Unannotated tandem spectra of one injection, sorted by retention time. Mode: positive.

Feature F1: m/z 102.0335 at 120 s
M/Z = 79.0167,84.9660,88.0251,88.1031
rel. int. = 974,999,961,379

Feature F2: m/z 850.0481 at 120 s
M/Z = 132.9903,231.1256,237.9603,299.9131,339.1397,378.9980,434.8343,451.9585,486.8613,515.9574,543.9767,575.1609,675.9631,808.0005,808.9958,809.9875,840.1993,850.0447
rel. int. = 647,398,527,583,472,379,749,518,444,453,537,601,370,999,833,435,398,620

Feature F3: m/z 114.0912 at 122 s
M/Z = 85.0658,114.0925
rel. int. = 123,999

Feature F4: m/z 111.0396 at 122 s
M/Z = 79.0149,88.0211,91.0268,96.0093,97.0249,99.0049,100.0262,109.0404
rel. int. = 911,573,852,999,940,691,235,793

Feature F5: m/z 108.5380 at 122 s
M/Z = 87.0057,97.5131,98.0134,98.5116,98.9317,100.2669
rel. int. = 286,92,308,999,66,88

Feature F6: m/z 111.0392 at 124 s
M/Z = 87.0038,88.0285,97.0347,99.0108
rel. int. = 655,947,965,999

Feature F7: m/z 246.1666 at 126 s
M/Z = 114.0497,132.0316,139.1139,153.0900,169.0842,200.1295,201.1094,205.9249,209.1151,211.1351,217.1364,229.1503,234.9921
rel. int. = 128,999,559,296,320,272,416,360,559,320,368,416,384

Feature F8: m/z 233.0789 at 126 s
M/Z = 106.0368,120.8768,139.0764,152.0881,155.0724,181.1548,199.1015,207.0103,207.0618,213.0691,215.1285,217.1067,233.0778
rel. int. = 140,79,260,313,230,196,181,155,234,317,102,241,999

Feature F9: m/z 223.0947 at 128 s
M/Z = 137.0605,137.9650,141.9655,151.0724,157.9815,159.9842,163.0387,167.0380,183.9671,188.0911,200.9741,204.1031,223.0961
rel. int. = 268,305,268,142,284,184,337,168,337,394,242,394,999

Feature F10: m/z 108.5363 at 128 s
M/Z = 96.0113,97.5131,98.5116
rel. int. = 372,295,999

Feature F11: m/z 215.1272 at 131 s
M/Z = 109.1089,135.0801,153.1121,157.0931,163.0716,169.0480,171.1351,174.9583,181.0852,185.0958,190.0921,197.1120,199.0958
rel. int. = 937,999,796,468,609,687,984,703,859,952,718,625,734

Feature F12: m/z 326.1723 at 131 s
M/Z = 115.0774,156.0782,157.0582,173.0022,175.0477,190.9509,217.0103,231.1406,237.1024,253.0942,253.1480,260.0325,265.1448,266.0228,280.1696,281.1802,309.0323,326.1758
rel. int. = 405,421,330,503,495,421,462,611,314,380,396,371,314,297,660,446,396,999

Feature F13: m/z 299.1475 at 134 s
M/Z = 133.0832,153.0508,167.0741,177.1134,180.0383,182.0551,197.1486,205.1185,220.8934,221.1328,225.1051,239.0013,248.9088,257.9214,265.0836,267.1559,283.1775,299.1479
rel. int. = 344,459,364,385,526,439,338,364,358,472,317,385,344,324,405,324,999,891

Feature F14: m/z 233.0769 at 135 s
M/Z = 97.0661,111.0445,114.0965,115.9471,131.9745,157.0833,161.0951,162.9702,171.0390,185.0392,190.1114,197.1178,198.1238,217.0808,217.1071,222.0797
rel. int. = 646,578,382,617,509,401,480,744,323,460,636,372,343,460,999,636

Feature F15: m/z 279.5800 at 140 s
M/Z = 93.0753,97.1034,99.0406,128.0757,144.0649,174.1574,200.0341,215.1287,223.0496,225.0761,233.1339,238.0618,243.0939,244.1582,245.1563,259.0688,263.0872,268.0768
rel. int. = 448,302,297,330,373,270,351,265,335,270,281,275,324,340,454,999,330,481

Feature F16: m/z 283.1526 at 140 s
M/Z = 99.0762,123.0416,165.0529,177.1293,195.0551,197.1402,209.1268,217.0428,223.1328,224.2359,241.0094,243.1342,244.1023,263.0646,265.1389,266.1323,281.1426,283.1503
rel. int. = 169,119,143,138,116,140,121,97,121,116,109,145,99,140,157,133,165,999

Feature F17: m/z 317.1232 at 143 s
M/Z = 99.0425,101.0608,105.0341,123.1187,149.0595,167.0740,169.0532,178.0587,179.0446,184.0723,194.0623,201.8883,209.0833,209.1151,227.0962,239.1241,251.0995,265.1451
rel. int. = 503,462,495,479,479,636,710,495,553,454,462,471,454,454,999,471,611,611

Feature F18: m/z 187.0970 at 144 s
M/Z = 79.0556,81.9882,93.0732,95.0882,101.0247,123.0869,125.0986,127.0808,141.0911,151.0724,151.1139,153.0974,154.0582,164.1167,166.0656,169.1307,171.1084,187.0940
rel. int. = 356,393,325,431,418,999,381,437,306,450,325,368,306,325,312,575,731,937

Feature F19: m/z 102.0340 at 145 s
M/Z = 79.0161,88.0231,91.0305,97.0269
rel. int. = 417,999,232,122

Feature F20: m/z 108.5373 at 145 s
M/Z = 87.0038,88.5085,89.7208,90.9490,96.0093,97.5125,98.4853,98.5122,98.5642
rel. int. = 215,335,290,225,679,380,60,999,130

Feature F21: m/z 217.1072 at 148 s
M/Z = 93.0733,99.0445,111.0433,124.0824,125.0964,139.0812,141.0882,153.0852,157.0908,173.0774,183.0946,183.1403,184.1047,189.0876,195.0495,205.0131,205.0672,207.0705
rel. int. = 710,710,697,355,894,999,868,513,868,671,513,789,802,749,684,500,289,657

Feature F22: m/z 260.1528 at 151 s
M/Z = 85.0439,91.0514,95.0470,99.0444,107.0896,111.0445,111.0822,194.0346,197.1233,207.1133,213.1098,219.9636,225.1145,226.1539,227.1355,227.1715,242.1771,244.1363
rel. int. = 473,421,458,451,406,383,999,451,503,436,398,473,458,390,593,390,789,488

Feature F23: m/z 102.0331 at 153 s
M/Z = 79.0164,88.0249,91.0230,97.0309
rel. int. = 644,295,131,999

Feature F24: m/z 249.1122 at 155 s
M/Z = 100.0740,135.1195,142.9598,149.9433,157.0858,169.0843,171.0780,184.9067,185.0798,188.0967,207.1192,213.1418,214.1239,215.1416,229.0511,230.0873,231.1273,237.0598
rel. int. = 675,921,688,649,726,649,895,934,921,895,753,662,830,999,662,740,960,779

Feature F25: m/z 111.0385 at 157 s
M/Z = 87.0055,88.0229,96.0094,97.0073,99.0082,99.1374,102.0364,106.0163,106.0368,109.0446
rel. int. = 453,546,999,417,704,172,510,237,280,43

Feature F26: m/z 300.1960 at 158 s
M/Z = 132.9560,159.0628,167.1048,185.0905,193.1346,194.9051,203.0634,216.1240,219.9282,249.0781,257.1364,258.0808,267.1687,271.0920,281.2236,283.0903,283.1505,300.1994
rel. int. = 592,564,546,601,999,527,620,601,537,629,518,500,657,555,629,555,509,564

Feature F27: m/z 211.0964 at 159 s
M/Z = 85.0970,93.0675,105.0353,113.0628,125.9874,137.0955,149.0602,150.0577,151.1115,151.1506,162.0528,164.0760,165.0910,167.1074,171.0650,183.0811,192.1451,194.1232
rel. int. = 438,491,999,579,456,526,745,456,552,447,543,701,438,438,614,491,482,447

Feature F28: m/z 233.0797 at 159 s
M/Z = 97.1013,107.0464,107.0814,125.0953,143.1048,155.0699,173.0101,173.0807,175.0031,186.9994,191.0774,193.0749,197.1177,202.0776,215.1301,217.1125,217.1540,233.0806
rel. int. = 285,357,357,315,339,557,236,375,297,303,266,309,327,587,375,448,357,999

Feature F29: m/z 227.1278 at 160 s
M/Z = 95.0515,123.1187,135.0825,149.1337,151.1080,155.1038,167.0791,169.0854,175.1610,182.1114,188.0884,190.9373,191.1489,207.0933,209.1544,211.0897,218.0836,227.1255
rel. int. = 159,163,242,242,201,163,254,208,185,220,231,185,193,257,409,337,197,999

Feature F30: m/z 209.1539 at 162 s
M/Z = 99.0405,99.0830,105.0364,109.1018,125.1097,129.0539,147.0814,149.0583,152.0587,153.0914,167.0586,167.0868,173.1278,177.0551,191.0390,191.1188,191.1489,209.1574
rel. int. = 432,445,311,445,347,360,292,658,390,323,317,305,573,292,311,414,384,999

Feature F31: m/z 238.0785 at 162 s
M/Z = 125.0608,127.0338,165.0859,170.0654,189.0903,191.0719,192.1148,193.0058,197.0759,199.0988,219.1048,220.1376,221.1131,222.1864,238.0747
rel. int. = 341,159,507,523,420,365,428,420,357,523,999,444,460,436,991

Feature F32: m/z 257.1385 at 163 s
M/Z = 111.0801,144.9801,161.1027,175.1057,181.0961,191.1462,200.0930,202.1059,206.1218,221.1446,239.1303,239.1764,240.1520,241.1512,243.0845,253.0027,253.0565,257.1377
rel. int. = 200,230,325,320,230,210,260,180,80,155,180,270,230,280,230,215,315,999

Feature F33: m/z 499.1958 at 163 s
M/Z = 127.0921,130.9056,137.0560,181.0483,181.0773,193.1219,237.0567,242.1092,253.1482,256.1206,257.0919,263.0935,267.1561,272.0946,283.1540,294.1472,321.1285,499.1901
rel. int. = 573,414,318,999,395,331,325,325,395,356,369,344,566,337,344,401,325,827

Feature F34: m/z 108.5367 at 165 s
M/Z = 87.0038,97.5151,98.5110
rel. int. = 412,321,999

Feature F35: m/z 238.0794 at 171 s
M/Z = 97.0680,106.0388,121.0823,131.0852,137.0954,149.0972,153.0924,163.0752,169.0480,189.0967,191.0746,195.1243,196.1392,217.0660,223.1177,228.0862,228.1132,238.0829
rel. int. = 623,559,666,398,430,645,591,451,451,816,451,677,408,655,494,741,526,999

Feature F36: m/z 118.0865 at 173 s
M/Z = 100.0262,108.2427,118.0879
rel. int. = 383,108,999

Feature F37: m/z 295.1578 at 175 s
M/Z = 100.0461,121.0365,125.0564,135.0814,181.0880,183.0812,194.1233,199.0736,199.1521,205.0643,211.0804,221.0973,233.1308,237.0629,261.1656,279.1360,279.1640,286.0651
rel. int. = 608,495,469,469,478,574,660,487,504,565,548,999,530,591,565,947,487,504

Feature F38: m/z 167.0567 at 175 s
M/Z = 84.9614,87.0465,116.9683,125.0964,131.0876,131.9425,134.1300,141.0575,149.0437,149.0706,149.9335,150.0455,151.0340,151.0920,152.0318,167.0565
rel. int. = 300,444,405,470,385,39,496,294,999,398,209,392,620,150,157,999

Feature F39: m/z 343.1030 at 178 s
M/Z = 100.0899,105.0871,112.0860,126.0611,127.0760,137.0611,138.0679,141.0764,160.0573,181.0471,185.0852,191.0363,203.0991,230.1084,297.1136,307.1693,325.0873,341.1939
rel. int. = 659,710,649,649,597,947,700,793,607,999,638,638,700,669,968,628,999,649

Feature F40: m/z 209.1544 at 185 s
M/Z = 91.0533,99.0820,103.0529,107.0896,109.0612,121.0649,124.0801,133.1014,137.0948,145.0279,149.0603,151.0870,151.1115,167.0123,175.1477,177.0566,201.0953,209.1565
rel. int. = 270,287,226,248,232,287,370,999,397,276,856,287,232,315,270,568,359,657

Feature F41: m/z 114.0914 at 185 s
M/Z = 102.5350,114.0908
rel. int. = 270,999

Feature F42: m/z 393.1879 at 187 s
M/Z = 104.1070,123.0481,129.0899,137.1024,159.1028,161.1581,166.0528,178.0537,178.1147,183.1213,190.1113,207.1361,213.1416,293.1488,313.1346,320.1529,321.1710,393.1916
rel. int. = 357,344,457,344,410,370,370,351,457,351,344,549,404,430,370,390,397,999

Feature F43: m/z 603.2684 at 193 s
M/Z = 161.1077,165.0195,183.1026,209.0487,227.0612,228.0621,245.0676,246.0690,246.2343,263.0813,265.0738,304.2252,307.1552,324.1064,398.2110,415.1651,416.1676,433.1745
rel. int. = 38,35,43,41,159,75,185,47,36,316,50,40,46,35,47,999,156,100

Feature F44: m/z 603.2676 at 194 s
M/Z = 149.0560,167.0714,205.1610,209.1179,243.1309,249.1753,263.0772,307.1483,319.1968,323.1228,329.1685,337.0965,351.1163,351.1684,384.2135,414.2774,415.1649,600.2588
rel. int. = 563,708,563,543,582,601,776,533,660,601,543,533,563,573,533,582,999,553

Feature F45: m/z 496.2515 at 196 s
M/Z = 97.0288,107.0499,133.0660,137.0629,147.0845,149.0623,151.0393,170.0498,175.1267,181.0537,187.1158,206.0846,255.1161,279.1339,315.1581,327.1159,343.1089,479.1545
rel. int. = 311,483,311,505,376,473,370,338,424,999,360,317,360,483,564,328,473,370

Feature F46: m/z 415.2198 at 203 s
M/Z = 87.0577,125.0920,125.9540,185.1339,193.1026,202.8839,213.1070,227.1776,228.0684,233.0792,234.0838,257.0154,263.1613,286.1761,310.1135,361.2424,379.2074,397.2266
rel. int. = 82,85,118,108,81,87,91,103,100,999,221,87,84,82,96,82,102,93

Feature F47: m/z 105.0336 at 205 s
M/Z = 104.5843,105.0338
rel. int. = 446,999

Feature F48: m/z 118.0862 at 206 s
M/Z = 99.9566,118.0861
rel. int. = 35,999

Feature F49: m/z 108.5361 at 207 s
M/Z = 90.9490,98.5097,98.6175,99.7222,107.0196
rel. int. = 192,999,106,57,262

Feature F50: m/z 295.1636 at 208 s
M/Z = 109.0985,137.1055,147.0772,151.0870,163.0539,165.0680,167.1407,206.0874,211.0773,211.1322,223.0969,237.0841,241.1436,259.1499,275.1955,277.1570,279.1306,295.1609
rel. int. = 233,287,237,229,274,217,229,209,237,205,274,246,340,250,209,897,287,999

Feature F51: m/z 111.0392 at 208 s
M/Z = 96.0074,97.0269,99.0127,111.0402
rel. int. = 653,999,746,719

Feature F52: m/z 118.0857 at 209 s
M/Z = 116.9683,118.0851
rel. int. = 148,999

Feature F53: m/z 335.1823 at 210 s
M/Z = 95.0592,137.0570,145.9800,151.0724,173.0363,174.0603,195.0883,199.9749,215.0149,227.0966,233.1186,283.0837,289.0653,299.1495,325.1559,326.1761,333.1635,335.1853
rel. int. = 250,246,210,202,218,238,210,218,206,206,226,198,258,202,202,325,258,999

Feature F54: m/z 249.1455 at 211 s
M/Z = 117.9960,126.1280,133.0363,178.1227,193.1246,199.0595,202.0917,213.1446,218.0982,227.1265,228.1012,230.1143,231.1397,236.1240,237.0046,239.0933,244.2357
rel. int. = 887,788,845,999,338,408,380,675,845,985,633,436,619,887,535,732,591

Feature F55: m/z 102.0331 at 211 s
M/Z = 79.0179,88.0240,97.0289
rel. int. = 966,999,741

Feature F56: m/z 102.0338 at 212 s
M/Z = 79.0195,88.0236,90.9888,97.0288
rel. int. = 999,480,147,511

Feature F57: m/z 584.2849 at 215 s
M/Z = 105.0728,168.0467,180.0755,183.1188,184.0717,216.1504,235.1872,271.1805,281.1396,349.0595,367.0806,416.1166,531.2095,539.2442,564.1442,581.3376,581.3785,584.2922
rel. int. = 353,353,371,431,999,305,335,425,311,407,365,365,311,329,317,311,395,658

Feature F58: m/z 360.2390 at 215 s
M/Z = 105.0321,107.0588,111.0810,147.1207,160.1000,165.0783,176.0514,189.1150,211.1467,225.1207,225.1535,241.1406,249.1534,277.1117,319.0443,323.2301,325.2017,346.2462
rel. int. = 618,627,627,645,518,590,599,509,536,590,500,545,608,545,500,590,999,645

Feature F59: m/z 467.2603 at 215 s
M/Z = 93.0714,112.0860,140.0699,143.0953,148.0844,187.9413,213.1098,245.0660,265.1450,295.1674,325.0949,331.6548,385.1599,405.1595,436.1662,465.1955,465.2505,467.2634
rel. int. = 452,415,383,478,358,496,408,396,390,490,396,421,465,427,390,402,490,999

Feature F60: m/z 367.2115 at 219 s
M/Z = 81.0710,95.0457,113.1345,115.0840,119.0848,121.0431,137.1002,183.0973,195.0994,213.0663,267.1590,335.1831,338.1413,347.2271,349.1932,349.2266,365.2737,367.2134
rel. int. = 461,440,587,468,517,475,496,454,475,489,936,615,573,475,440,747,475,999

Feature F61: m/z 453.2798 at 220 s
M/Z = 107.0958,109.0737,111.1262,137.0606,156.0560,205.1217,222.1390,247.1305,262.1367,298.2562,305.1031,383.2557,384.6776,399.2114,433.2413,437.2526,451.2604,453.2839
rel. int. = 160,169,166,160,177,160,175,175,189,180,183,172,175,169,189,169,478,999

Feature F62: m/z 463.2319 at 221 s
M/Z = 76.0376,93.0656,107.0487,137.0563,161.0874,172.0831,187.1109,263.1256,283.1707,303.1961,331.1707,335.1793,409.2613,430.8185,443.1367,443.2693,461.1889,461.2711
rel. int. = 284,271,999,280,275,271,391,280,617,315,493,275,306,293,289,360,502,289

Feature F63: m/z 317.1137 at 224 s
M/Z = 106.0327,107.0464,110.9733,118.0393,125.1142,133.0432,147.1159,149.0614,154.9057,175.1662,180.0595,181.0479,221.0558,231.0683,235.1292,299.1469,315.1820,317.1167
rel. int. = 383,404,453,376,390,404,539,425,432,453,340,432,446,545,418,383,397,999

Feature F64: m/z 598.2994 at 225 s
M/Z = 127.0405,148.0439,167.1074,181.0906,184.0729,185.0736,209.0842,265.1061,309.1618,319.0995,368.0066,370.2371,476.1264,508.1528,565.2164,578.0635,595.3109,598.2969
rel. int. = 117,86,84,98,999,197,117,95,92,90,81,80,86,83,80,126,136,829

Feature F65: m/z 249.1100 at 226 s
M/Z = 97.0680,117.0951,140.1428,146.1073,157.1118,162.1008,175.0715,193.1577,198.1294,217.2448,229.9967,230.0932,230.1565,233.2856,245.0037,247.0835,247.2711,249.1067
rel. int. = 484,325,379,424,689,363,235,295,325,166,280,379,484,295,348,598,114,999

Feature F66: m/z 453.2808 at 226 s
M/Z = 97.0680,106.0655,109.0695,135.0894,170.1120,176.9705,178.1440,210.0504,213.0952,232.1241,247.1367,291.1340,329.2552,360.0039,420.1449,451.2652,451.3049,453.2805
rel. int. = 195,146,178,141,141,141,146,129,163,163,136,153,151,131,143,791,134,999

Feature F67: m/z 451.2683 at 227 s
M/Z = 99.0445,101.0608,146.0953,207.9984,226.0762,231.1408,242.0875,249.1158,261.1291,263.0934,337.0491,356.1707,369.2204,389.1428,415.1439,417.1992,449.2492,451.2639
rel. int. = 311,293,283,367,270,311,279,302,335,283,302,311,274,270,279,293,469,999

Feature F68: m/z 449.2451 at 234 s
M/Z = 97.1034,113.0604,125.0986,139.0764,163.1174,191.0252,211.0716,245.1355,293.1455,293.2068,316.0966,334.2628,349.0556,411.2013,419.0494,429.1737,447.2292,449.2443
rel. int. = 616,981,722,571,606,580,544,999,562,535,562,606,571,758,580,642,660,740

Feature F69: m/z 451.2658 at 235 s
M/Z = 107.0834,111.0424,119.0457,176.1014,181.0853,193.0886,215.0935,259.0430,281.1103,342.7113,353.1979,365.1253,399.2151,420.1815,431.2477,449.1870,449.2556,451.2626
rel. int. = 212,201,226,226,201,219,309,270,219,212,255,205,208,205,266,237,241,999

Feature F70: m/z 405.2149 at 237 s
M/Z = 109.0986,121.0387,143.1072,145.0998,161.1001,170.1277,189.1204,201.1264,213.1135,217.1042,231.1217,239.1426,245.1369,364.2144,371.1559,387.2066,401.1202,403.1473
rel. int. = 584,584,631,679,688,707,594,631,688,923,999,613,650,603,659,641,594,688

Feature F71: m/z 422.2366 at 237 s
M/Z = 125.0986,139.0835,151.0358,183.1080,187.1339,199.1021,208.1159,213.1152,245.1780,309.1968,323.1515,330.1721,351.1201,387.2019,388.2045,403.2511,417.0417,420.7116
rel. int. = 746,698,782,746,807,674,674,927,734,879,722,698,866,903,927,686,698,999

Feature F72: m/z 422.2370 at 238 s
M/Z = 95.0611,99.0464,111.0466,125.0630,126.1034,137.0955,187.1000,197.0312,200.0986,217.1084,245.1366,263.0837,264.0907,325.1988,385.2211,387.1986,388.2186,412.1882
rel. int. = 507,500,463,764,448,463,470,426,433,881,661,463,478,514,999,610,455,433

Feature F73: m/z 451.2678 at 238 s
M/Z = 99.0840,125.0630,125.0964,127.0786,137.0605,179.0658,201.1235,213.1068,221.1829,262.1366,292.1185,301.2263,343.1826,405.1389,417.2568,431.2254,449.2493,451.2694
rel. int. = 317,249,317,263,307,302,273,268,331,302,404,366,283,258,312,263,775,999

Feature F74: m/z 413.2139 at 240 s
M/Z = 99.0444,119.0890,131.0921,151.0719,167.1047,191.1103,197.0746,249.1564,269.1837,271.1017,275.1658,289.1766,307.2038,368.2086,369.1324,377.2044,381.2266,413.2122
rel. int. = 192,209,259,183,165,174,192,171,168,168,165,186,168,171,162,195,197,999

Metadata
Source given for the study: Homo sapiens
MS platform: maXis
Preparation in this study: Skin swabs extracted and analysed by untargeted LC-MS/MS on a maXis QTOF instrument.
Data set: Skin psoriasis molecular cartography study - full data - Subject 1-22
